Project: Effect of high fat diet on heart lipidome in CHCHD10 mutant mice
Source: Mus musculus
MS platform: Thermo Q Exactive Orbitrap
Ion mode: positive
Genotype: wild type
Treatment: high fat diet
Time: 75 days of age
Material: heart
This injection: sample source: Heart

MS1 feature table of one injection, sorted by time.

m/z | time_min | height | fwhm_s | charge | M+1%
663.5762 | 22.65 | 3.1e5 | 12 | - | -
781.4582 | 22.67 | 1.5e6 | 8 | 1 | 45
338.2766 | 22.67 | 1.0e6 | 26 | - | -
367.3205 | 22.67 | 9.7e5 | 10 | - | -
370.4042 | 22.67 | 8.6e5 | 8 | - | -
900.8002 | 22.67 | 6.2e5 | 13 | - | -
651.5907 | 22.67 | 5.9e5 | 8 | - | -
1051.8412 | 22.67 | 5.3e5 | 7 | 1 | 68
875.7250 | 22.67 | 4.8e5 | 14 | - | -
633.5809 | 22.68 | 3.4e6 | 9 | 1 | 44
850.4986 | 22.68 | 3.0e6 | 13 | - | -
808.7023 | 22.68 | 2.8e6 | 14 | 1 | 57
784.6415 | 22.68 | 1.2e6 | 12 | 1 | 64
728.6531 | 22.68 | 3.5e5 | 5 | - | -
636.5194 | 22.68 | 3.2e5 | 9 | - | -
642.6029 | 22.70 | 6.7e6 | 9 | 1 | 46
720.6501 | 22.70 | 2.7e6 | 8 | 1 | 50
341.3046 | 22.70 | 2.3e6 | 13 | 1 | 23
369.3360 | 22.70 | 1.3e6 | 9 | 1 | 24
639.6491 | 22.70 | 5.7e5 | 8 | - | -
340.2924 | 22.70 | 4.8e5 | 9 | - | -
712.6811 | 22.70 | 4.6e5 | 9 | - | -
658.6476 | 22.70 | 4.0e5 | 8 | 1 | 33
1180.9100 | 22.70 | 3.3e5 | 6 | 1 | 94
607.5646 | 22.72 | 4.3e6 | 10 | 1 | 41
620.7064 | 22.72 | 4.0e6 | 9 | 1 | 46
634.5408 | 22.72 | 3.7e6 | 17 | 1 | 45
685.6129 | 22.72 | 1.7e6 | 20 | 1 | 46
609.5816 | 22.72 | 1.2e6 | 9 | 1 | 48
702.6378 | 22.72 | 1.2e6 | 9 | 1 | 38
591.5704 | 22.72 | 8.5e5 | 10 | - | -
793.5551 | 22.72 | 5.4e5 | 20 | - | -
859.4873 | 22.72 | 4.8e5 | 5 | - | -
903.8193 | 22.72 | 4.7e5 | 15 | - | -
660.5568 | 22.72 | 4.6e5 | 16 | - | -
770.5311 | 22.72 | 4.5e5 | 7 | - | -
895.7385 | 22.72 | 3.8e5 | 14 | - | -
881.7589 | 22.72 | 3.6e5 | 10 | 1 | 80
1015.7906 | 22.72 | 3.5e5 | 8 | - | -
654.6219 | 22.72 | 3.4e5 | 6 | - | -
930.7741 | 22.72 | 3.3e5 | 8 | - | -
264.2683 | 22.72 | 3.3e5 | 7 | - | -
930.7248 | 22.72 | 3.1e5 | 12 | - | -
737.7479 | 22.74 | 1.6e6 | 8 | 1 | 56
565.5541 | 22.74 | 1.4e6 | 8 | 1 | 39
587.5045 | 22.74 | 1.3e6 | 10 | 1 | 39
708.6973 | 22.74 | 1.0e6 | 8 | - | -
583.5672 | 22.74 | 9.0e5 | 7 | 1 | 38
932.7893 | 22.74 | 7.3e5 | 22 | - | -
682.6702 | 22.74 | 6.1e5 | 10 | 1 | 46
901.8028 | 22.74 | 4.8e5 | 20 | - | -
1010.8140 | 22.74 | 4.1e5 | 6 | - | -
482.4050 | 22.74 | 3.1e5 | 12 | - | -
397.3673 | 22.74 | 3.0e5 | 8 | - | -
651.5346 | 22.76 | 2.6e6 | 17 | 1 | 52
751.7645 | 22.76 | 1.5e6 | 8 | 1 | 52
694.6796 | 22.76 | 1.3e6 | 7 | 1 | 34
608.6323 | 22.76 | 1.1e6 | 9 | 1 | 50
614.6228 | 22.76 | 8.6e5 | 8 | - | -
629.5859 | 22.76 | 6.0e5 | 7 | 1 | 46
1060.8348 | 22.76 | 5.9e5 | 13 | 1 | 72
917.7989 | 22.76 | 4.8e5 | 19 | - | -
891.7837 | 22.76 | 4.8e5 | 12 | - | -
606.5530 | 22.76 | 4.2e5 | 16 | - | -
613.5174 | 22.76 | 4.1e5 | 9 | - | -
1042.8181 | 22.76 | 4.1e5 | 5 | 1 | 74
855.7433 | 22.76 | 3.9e5 | 15 | - | -
724.7358 | 22.76 | 3.8e5 | 7 | - | -
614.5215 | 22.76 | 3.5e5 | 6 | - | -
748.5257 | 22.76 | 2.9e5 | 8 | - | -
994.3291 | 22.78 | 5.2e6 | 8 | 1 | 91
760.6441 | 22.78 | 2.3e6 | 14 | 1 | 55
1032.8203 | 22.78 | 2.2e6 | 9 | 1 | 74
885.7361 | 22.78 | 8.7e5 | 14 | - | -
661.6106 | 22.78 | 6.6e5 | 8 | - | -
548.4742 | 22.78 | 5.6e5 | 8 | - | -
672.6272 | 22.78 | 3.3e5 | 8 | - | -
776.5564 | 22.78 | 3.2e5 | 6 | - | -
570.5445 | 22.78 | 3.2e5 | 10 | - | -
872.7109 | 22.80 | 4.7e6 | 8 | 1 | 71
1128.3138 | 22.80 | 1.1e6 | 6 | 1 | 76
635.5955 | 22.80 | 1.0e6 | 9 | 1 | 43
923.7680 | 22.80 | 5.8e5 | 9 | 1 | 61
617.5845 | 22.80 | 4.3e5 | 9 | 1 | 60
626.6064 | 22.80 | 3.8e5 | 7 | - | -
600.5868 | 22.82 | 3.3e5 | 7 | - | -
945.7423 | 22.82 | 3.2e5 | 12 | - | -
856.7450 | 22.82 | 3.1e5 | 12 | - | -
652.6248 | 22.82 | 3.1e5 | 10 | - | -
834.7171 | 22.84 | 4.0e6 | 20 | 1 | 55
835.4858 | 22.84 | 1.0e6 | 15 | 1 | 43
853.4956 | 22.84 | 5.3e5 | 6 | - | -
383.3303 | 22.84 | 3.4e5 | 12 | - | -
384.4198 | 22.84 | 3.3e5 | 5 | - | -
860.7326 | 22.86 | 6.1e6 | 13 | 1 | 49
786.6592 | 22.86 | 2.2e6 | 17 | - | -
1058.8360 | 22.86 | 1.2e6 | 13 | 1 | 68
1028.8026 | 22.86 | 1.0e6 | 10 | 1 | 95
708.6485 | 22.86 | 8.4e5 | 12 | 1 | 59
836.6765 | 22.86 | 5.6e5 | 21 | 1 | 83
861.5027 | 22.86 | 5.1e5 | 13 | - | -
1189.7649 | 22.86 | 3.8e5 | 10 | - | -
762.5951 | 22.86 | 3.7e5 | 16 | - | -
365.3046 | 22.86 | 3.5e5 | 5 | - | -
633.5258 | 22.86 | 3.4e5 | 10 | - | -
942.8073 | 22.86 | 3.2e5 | 7 | - | -
663.9491 | 22.86 | 3.1e5 | 22 | - | -
822.7165 | 22.86 | 3.0e5 | 13 | - | -
886.7477 | 22.88 | 3.6e6 | 16 | 1 | 53
684.6128 | 22.88 | 2.5e6 | 10 | - | -
1171.7530 | 22.88 | 6.3e5 | 13 | 1 | 73
852.5150 | 22.88 | 5.8e5 | 12 | 1 | 68
601.5827 | 22.88 | 4.3e5 | 10 | - | -
704.6903 | 22.88 | 4.3e5 | 13 | - | -
1054.8182 | 22.88 | 3.9e5 | 10 | 1 | 103
656.6168 | 22.88 | 3.6e5 | 8 | - | -
828.6494 | 22.90 | 4.8e6 | 8 | 1 | 64
910.7488 | 22.90 | 1.0e6 | 19 | 1 | 67
810.6588 | 22.90 | 9.8e5 | 10 | 1 | 48
636.5543 | 22.90 | 9.2e5 | 28 | - | -
936.7635 | 22.90 | 7.1e5 | 13 | 1 | 69
888.7069 | 22.90 | 6.2e5 | 10 | - | -
962.7802 | 22.90 | 4.6e5 | 8 | 1 | 75
647.5964 | 22.90 | 3.6e5 | 9 | - | -
726.6958 | 22.90 | 3.2e5 | 10 | 1 | 46
653.6621 | 22.92 | 1.4e6 | 8 | 1 | 20
682.6342 | 22.92 | 1.2e6 | 13 | 1 | 65
794.6195 | 22.92 | 8.9e5 | 10 | - | -
338.3412 | 22.92 | 8.4e5 | 9 | 1 | 24
653.5483 | 22.92 | 8.2e5 | 12 | - | -
645.5440 | 22.92 | 4.2e5 | 8 | - | -
734.5688 | 22.92 | 3.4e5 | 7 | - | -
661.9510 | 22.92 | 3.4e5 | 16 | - | -
699.5942 | 22.92 | 3.3e5 | 8 | - | -
862.5063 | 22.92 | 3.1e5 | 8 | - | -
664.6599 | 22.94 | 2.7e6 | 9 | 1 | 43
892.7172 | 22.94 | 1.8e6 | 8 | 1 | 62
710.6294 | 22.94 | 1.7e6 | 9 | 1 | 65
696.6851 | 22.94 | 8.8e5 | 9 | 1 | 61
934.8056 | 22.94 | 7.8e5 | 12 | - | -
713.6436 | 22.94 | 6.3e5 | 6 | - | -
609.5237 | 22.94 | 5.0e5 | 6 | - | -
1182.9259 | 22.94 | 5.0e5 | 6 | 1 | 87
746.6637 | 22.94 | 4.4e5 | 7 | 1 | 48
589.5197 | 22.94 | 3.4e5 | 6 | - | -
820.8466 | 22.94 | 3.3e5 | 8 | - | -
736.6439 | 22.96 | 5.1e6 | 8 | 1 | 51
1068.3482 | 22.96 | 4.0e6 | 8 | 1 | 101
646.6484 | 22.96 | 1.8e6 | 9 | 1 | 45
615.5340 | 22.96 | 1.7e6 | 8 | 1 | 48
1004.8049 | 22.96 | 8.7e5 | 8 | - | -
862.6918 | 22.96 | 7.5e5 | 9 | 1 | 61
1030.8161 | 22.96 | 5.3e5 | 12 | - | -
369.3513 | 22.96 | 3.1e5 | 16 | - | -
762.6596 | 22.97 | 5.1e6 | 9 | 1 | 52
838.6909 | 22.97 | 1.4e6 | 9 | - | -
876.8005 | 22.97 | 1.3e6 | 10 | - | -
902.8157 | 22.97 | 1.0e6 | 10 | - | -
874.7848 | 22.97 | 8.9e5 | 13 | 1 | 65
782.6437 | 22.97 | 8.5e5 | 6 | 1 | 51
704.6544 | 22.97 | 7.7e5 | 5 | - | -
662.9469 | 22.97 | 6.2e5 | 24 | - | -
995.8488 | 22.97 | 5.9e5 | 5 | - | -
850.7838 | 22.97 | 5.9e5 | 5 | - | -
1035.8170 | 22.97 | 5.3e5 | 5 | - | -
908.7895 | 22.97 | 5.2e5 | 7 | - | -
784.7007 | 22.97 | 5.2e5 | 6 | - | -
970.8393 | 22.97 | 5.0e5 | 5 | - | -
730.6696 | 22.97 | 4.8e5 | 5 | 1 | 69
866.7778 | 22.97 | 3.7e5 | 6 | - | -
785.5880 | 22.97 | 3.5e5 | 7 | - | -
722.6645 | 22.99 | 2.9e6 | 5 | 1 | 46
810.7173 | 22.99 | 2.8e6 | 8 | 1 | 67
912.7636 | 22.99 | 1.8e6 | 15 | 1 | 74
1187.7487 | 22.99 | 1.2e6 | 5 | 1 | 52
892.7935 | 22.99 | 1.0e6 | 9 | - | -
940.7915 | 22.99 | 6.7e5 | 8 | - | -
784.6577 | 22.99 | 6.0e5 | 5 | - | -
902.7216 | 22.99 | 3.7e5 | 4 | 1 | 65
972.7701 | 22.99 | 3.0e5 | 7 | - | -
836.7321 | 23.01 | 6.3e6 | 7 | 1 | 58
696.6500 | 23.01 | 2.6e6 | 9 | 1 | 56
1042.8198 | 23.01 | 1.4e6 | 5 | - | -
809.4906 | 23.03 | 1.8e6 | 9 | - | -
826.6691 | 23.03 | 9.9e5 | 16 | - | -
699.5347 | 23.05 | 7.2e6 | 9 | 1 | 44
313.2886 | 23.05 | 2.5e6 | 7 | - | -
453.2999 | 23.05 | 2.5e6 | 7 | - | -
728.5688 | 23.05 | 2.1e6 | 9 | - | -
299.2731 | 23.05 | 1.8e6 | 6 | - | -
381.3513 | 23.05 | 1.8e6 | 7 | - | -
271.2416 | 23.05 | 1.7e6 | 8 | - | -
585.5394 | 23.05 | 1.7e6 | 8 | 1 | 49
611.5549 | 23.05 | 1.7e6 | 5 | - | -
475.4296 | 23.05 | 8.8e5 | 12 | - | -
333.2059 | 23.05 | 7.1e5 | 11 | - | -
339.3044 | 23.05 | 6.9e5 | 9 | - | -
739.5661 | 23.07 | 7.1e6 | 8 | 1 | 50
763.6016 | 23.07 | 6.7e6 | 9 | 1 | 66
373.2369 | 23.07 | 5.4e6 | 8 | 1 | 31
838.6676 | 23.07 | 4.8e6 | 7 | - | -
685.5194 | 23.07 | 4.6e6 | 9 | 1 | 52
507.3465 | 23.07 | 4.4e6 | 9 | - | -
481.3309 | 23.07 | 4.1e6 | 8 | 1 | 38
549.3938 | 23.07 | 3.8e6 | 8 | 1 | 50
495.3467 | 23.07 | 3.7e6 | 8 | - | -
427.2840 | 23.07 | 3.5e6 | 8 | 1 | 17
823.6573 | 23.07 | 3.2e6 | 7 | 1 | 71
563.4093 | 23.07 | 3.2e6 | 9 | 1 | 30
531.4077 | 23.07 | 3.1e6 | 160 | - | -
439.2838 | 23.07 | 2.9e6 | 11 | - | -
781.6125 | 23.07 | 2.0e6 | 8 | 1 | 80
273.2573 | 23.07 | 1.7e6 | 7 | - | -
285.2573 | 23.07 | 1.7e6 | 7 | - | -
259.2417 | 23.07 | 1.7e6 | 9 | - | -
612.5582 | 23.07 | 1.6e6 | 7 | - | -
731.5765 | 23.07 | 1.6e6 | 11 | - | -
367.3355 | 23.07 | 1.5e6 | 6 | - | -
353.3199 | 23.07 | 8.5e5 | 8 | - | -
597.5396 | 23.07 | 8.4e5 | 11 | - | -
345.2056 | 23.07 | 8.2e5 | 5 | - | -
531.4918 | 23.07 | 7.5e5 | 9 | - | -
393.3511 | 23.07 | 7.3e5 | 6 | - | -
407.3665 | 23.07 | 7.1e5 | 12 | - | -
575.4089 | 23.09 | 5.6e6 | 8 | 1 | 36
331.1900 | 23.09 | 5.4e6 | 8 | 1 | 17
599.5536 | 23.09 | 4.9e6 | 7 | 1 | 54
327.3042 | 23.09 | 4.7e6 | 8 | 1 | 32
545.5083 | 23.09 | 3.9e6 | 8 | 1 | 38
387.2525 | 23.09 | 3.6e6 | 11 | - | -
833.5846 | 23.09 | 3.5e6 | 11 | 1 | 69
395.3670 | 23.09 | 3.5e6 | 6 | 1 | 20
589.4253 | 23.09 | 3.2e6 | 8 | 1 | 27
631.4717 | 23.09 | 2.7e6 | 11 | - | -
409.3825 | 23.09 | 2.7e6 | 8 | - | -
463.4293 | 23.09 | 2.7e6 | 8 | - | -
521.3627 | 23.09 | 2.7e6 | 9 | - | -
1142.3673 | 23.09 | 2.5e6 | 7 | 1 | 104
465.4453 | 23.09 | 2.4e6 | 7 | - | -
413.2681 | 23.09 | 2.2e6 | 7 | - | -
341.3200 | 23.09 | 2.1e6 | 8 | - | -
632.4746 | 23.09 | 1.8e6 | 9 | - | -
643.4723 | 23.09 | 1.6e6 | 9 | - | -
263.1275 | 23.09 | 1.6e6 | 9 | - | -
522.3659 | 23.09 | 1.5e6 | 6 | - | -
385.2370 | 23.09 | 7.4e5 | 9 | - | -
257.2260 | 23.09 | 6.3e5 | 7 | - | -
449.3046 | 23.09 | 5.2e5 | 11 | - | -
383.3665 | 23.09 | 4.8e5 | 8 | - | -
617.4555 | 23.11 | 5.0e6 | 8 | 1 | 49
796.7080 | 23.11 | 3.8e6 | 9 | - | -
727.5659 | 23.11 | 3.3e6 | 11 | - | -
1145.3682 | 23.11 | 2.9e6 | 5 | - | -
477.4453 | 23.11 | 2.9e6 | 9 | 1 | 49
657.4880 | 23.11 | 2.6e6 | 7 | - | -
812.7778 | 23.11 | 2.1e6 | 8 | - | -
319.1901 | 23.11 | 2.0e6 | 6 | - | -
435.3984 | 23.11 | 1.6e6 | 8 | - | -
388.2562 | 23.11 | 1.5e6 | 7 | - | -
725.5483 | 23.11 | 1.5e6 | 9 | - | -
483.3469 | 23.11 | 1.4e6 | 7 | - | -
423.2889 | 23.11 | 6.1e5 | 7 | - | -
888.7642 | 23.13 | 6.8e6 | 13 | 1 | 79
914.7798 | 23.13 | 5.1e6 | 13 | 1 | 67
381.2423 | 23.13 | 2.0e6 | 6 | - | -
765.6112 | 23.13 | 1.3e6 | 9 | - | -
917.7953 | 23.13 | 1.3e6 | 5 | - | -
736.6436 | 23.13 | 1.2e6 | 7 | - | -
678.6764 | 23.13 | 1.2e6 | 5 | - | -
469.3311 | 23.13 | 1.2e6 | 11 | - | -
537.3937 | 23.15 | 1.2e6 | 12 | - | -
355.3356 | 23.15 | 1.1e6 | 11 | - | -
950.7333 | 23.15 | 8.6e5 | 6 | - | -
788.6754 | 23.17 | 5.9e6 | 14 | 1 | 58
913.7642 | 23.17 | 7.0e5 | 4 | - | -
811.7216 | 23.17 | 5.7e5 | 7 | - | -
619.6008 | 23.17 | 4.2e5 | 5 | - | -
938.7787 | 23.19 | 2.5e6 | 14 | 1 | 50
964.7942 | 23.19 | 1.1e6 | 8 | - | -
966.7530 | 23.19 | 1.1e6 | 8 | - | -
836.6135 | 23.19 | 8.8e5 | 24 | - | -
648.5056 | 23.19 | 8.7e5 | 6 | - | -
637.6128 | 23.19 | 8.7e5 | 7 | - | -
385.2733 | 23.19 | 5.7e5 | 22 | - | -
777.6783 | 23.19 | 4.7e5 | 8 | - | -
383.3304 | 23.19 | 4.4e5 | 12 | - | -
648.7376 | 23.21 | 5.7e6 | 8 | 1 | 53
890.7237 | 23.21 | 3.2e6 | 14 | 1 | 80
838.6925 | 23.21 | 2.2e6 | 9 | - | -
647.4584 | 23.21 | 1.5e6 | 14 | - | -
579.5249 | 23.21 | 1.2e6 | 19 | - | -
339.2890 | 23.21 | 8.1e5 | 19 | - | -
750.5593 | 23.21 | 5.9e5 | 20 | - | -
663.6273 | 23.21 | 5.5e5 | 6 | - | -
872.7709 | 23.21 | 5.2e5 | 20 | - | -
611.5975 | 23.21 | 5.2e5 | 6 | - | -
618.6182 | 23.21 | 4.3e5 | 8 | - | -
835.4852 | 23.21 | 4.1e5 | 7 | - | -
699.2552 | 23.21 | 3.5e5 | 11 | - | -
914.7278 | 23.21 | 3.4e5 | 5 | - | -
575.5030 | 23.23 | 6.3e6 | 14 | 1 | 44
604.5378 | 23.23 | 5.9e6 | 19 | 1 | 23
864.7063 | 23.23 | 5.4e6 | 12 | 1 | 60
630.5528 | 23.23 | 2.8e6 | 15 | 1 | 32
835.6022 | 23.23 | 8.1e5 | 25 | - | -
710.6656 | 23.23 | 7.3e5 | 8 | 1 | 50
1187.7507 | 23.23 | 7.2e5 | 7 | 1 | 99
761.5870 | 23.23 | 7.2e5 | 27 | - | -
732.7228 | 23.23 | 4.6e5 | 6 | - | -
624.5070 | 23.23 | 4.0e5 | 9 | - | -
698.2553 | 23.23 | 3.9e5 | 6 | - | -
766.5791 | 23.23 | 3.6e5 | 20 | - | -
664.9452 | 23.23 | 3.0e5 | 15 | - | -
942.7535 | 23.25 | 6.6e6 | 13 | 1 | 68
1032.8348 | 23.25 | 5.4e6 | 11 | 1 | 71
992.7698 | 23.25 | 4.1e6 | 8 | 1 | 61
815.6957 | 23.25 | 3.1e6 | 11 | - | -
940.7961 | 23.25 | 2.3e6 | 17 | 1 | 53
713.6474 | 23.25 | 1.5e6 | 11 | 1 | 31
794.6458 | 23.25 | 1.2e6 | 14 | - | -
904.7376 | 23.25 | 1.1e6 | 7 | 1 | 56
724.7164 | 23.25 | 1.1e6 | 11 | 1 | 63
776.6752 | 23.25 | 8.9e5 | 9 | - | -
860.7325 | 23.25 | 7.8e5 | 9 | 1 | 48
1023.8825 | 23.25 | 7.5e5 | 8 | 1 | 83
638.5713 | 23.25 | 6.0e5 | 21 | - | -
998.8709 | 23.25 | 6.0e5 | 9 | 1 | 39
784.5837 | 23.25 | 5.9e5 | 23 | - | -
759.5723 | 23.25 | 5.4e5 | 23 | - | -
834.7168 | 23.25 | 4.9e5 | 9 | - | -
899.7629 | 23.25 | 4.6e5 | 9 | - | -
846.2912 | 23.25 | 4.2e5 | 6 | - | -
614.5715 | 23.25 | 3.9e5 | 15 | - | -
680.4796 | 23.25 | 3.7e5 | 13 | - | -
666.6029 | 23.25 | 3.4e5 | 5 | - | -
684.6489 | 23.25 | 3.3e5 | 5 | - | -
736.6797 | 23.25 | 3.1e5 | 9 | - | -
738.6599 | 23.27 | 4.0e6 | 11 | 1 | 61
878.7225 | 23.27 | 2.2e6 | 9 | 1 | 59
810.6003 | 23.27 | 2.1e6 | 29 | - | -
843.7118 | 23.27 | 1.3e6 | 11 | - | -
788.6157 | 23.27 | 1.3e6 | 30 | 1 | 50
802.6912 | 23.27 | 9.1e5 | 13 | 1 | 45
680.6917 | 23.27 | 7.3e5 | 9 | 1 | 43
828.6484 | 23.27 | 6.4e5 | 6 | - | -
801.6840 | 23.27 | 5.5e5 | 7 | - | -
522.5609 | 23.27 | 4.8e5 | 7 | - | -
640.5875 | 23.27 | 4.8e5 | 13 | - | -
636.5554 | 23.27 | 4.5e5 | 25 | - | -
637.5564 | 23.27 | 3.7e5 | 14 | - | -
473.3986 | 23.27 | 3.6e5 | 8 | - | -
850.7483 | 23.27 | 3.1e5 | 9 | - | -
398.4355 | 23.29 | 4.6e5 | 6 | - | -
956.8028 | 23.29 | 3.8e5 | 8 | 1 | 78
838.7483 | 23.31 | 3.8e6 | 10 | 1 | 64
712.6445 | 23.31 | 2.7e6 | 9 | - | -
1070.8506 | 23.31 | 1.3e6 | 10 | 1 | 65
997.8669 | 23.31 | 1.2e6 | 9 | - | -
338.3413 | 23.31 | 8.4e5 | 26 | - | -
1018.7835 | 23.31 | 7.0e5 | 13 | 1 | 99
848.7684 | 23.31 | 6.5e5 | 19 | 1 | 62
920.8219 | 23.31 | 5.9e5 | 18 | 1 | 69
634.5407 | 23.31 | 5.6e5 | 27 | - | -
807.5727 | 23.31 | 4.8e5 | 19 | - | -
894.8068 | 23.31 | 4.4e5 | 12 | - | -
835.7570 | 23.31 | 4.1e5 | 8 | - | -
948.8566 | 23.31 | 3.9e5 | 13 | - | -
867.7731 | 23.31 | 3.5e5 | 12 | - | -
549.4872 | 23.31 | 3.3e5 | 18 | - | -
639.5741 | 23.31 | 3.2e5 | 19 | - | -
972.8549 | 23.31 | 2.9e5 | 5 | - | -
1008.8348 | 23.33 | 3.9e6 | 11 | 1 | 71
916.7383 | 23.33 | 2.9e6 | 17 | 1 | 67
1059.8521 | 23.33 | 1.6e6 | 15 | - | -
1034.8448 | 23.33 | 1.5e6 | 15 | 1 | 43
871.6997 | 23.33 | 1.1e6 | 7 | 1 | 33
776.5584 | 23.33 | 4.6e5 | 20 | - | -
837.6182 | 23.33 | 4.2e5 | 20 | - | -
852.7080 | 23.33 | 4.2e5 | 7 | - | -
960.8574 | 23.33 | 4.0e5 | 10 | - | -
974.8732 | 23.33 | 4.0e5 | 10 | - | -
551.5035 | 23.33 | 3.7e5 | 21 | - | -
793.6124 | 23.33 | 3.6e5 | 7 | - | -
1000.8882 | 23.33 | 3.3e5 | 8 | - | -
611.5396 | 23.33 | 3.3e5 | 7 | - | -
870.6960 | 23.35 | 1.3e6 | 8 | - | -
857.7266 | 23.35 | 9.7e5 | 11 | 1 | 24
726.6596 | 23.35 | 8.8e5 | 12 | 1 | 50
750.6963 | 23.35 | 5.4e5 | 10 | 1 | 70
661.9513 | 23.35 | 4.5e5 | 30 | - | -
1044.8000 | 23.35 | 4.3e5 | 5 | 1 | 90
642.6023 | 23.35 | 3.7e5 | 17 | - | -
824.7324 | 23.35 | 3.0e5 | 13 | - | -
992.8265 | 23.35 | 2.9e5 | 13 | - | -
578.5222 | 23.37 | 4.4e6 | 23 | - | -
837.5215 | 23.37 | 3.9e6 | 7 | 1 | 37
942.8103 | 23.37 | 2.9e6 | 11 | 1 | 62
724.6809 | 23.37 | 1.7e6 | 8 | 1 | 52
907.7595 | 23.37 | 9.5e5 | 12 | - | -
802.7646 | 23.37 | 8.8e5 | 10 | 1 | 42
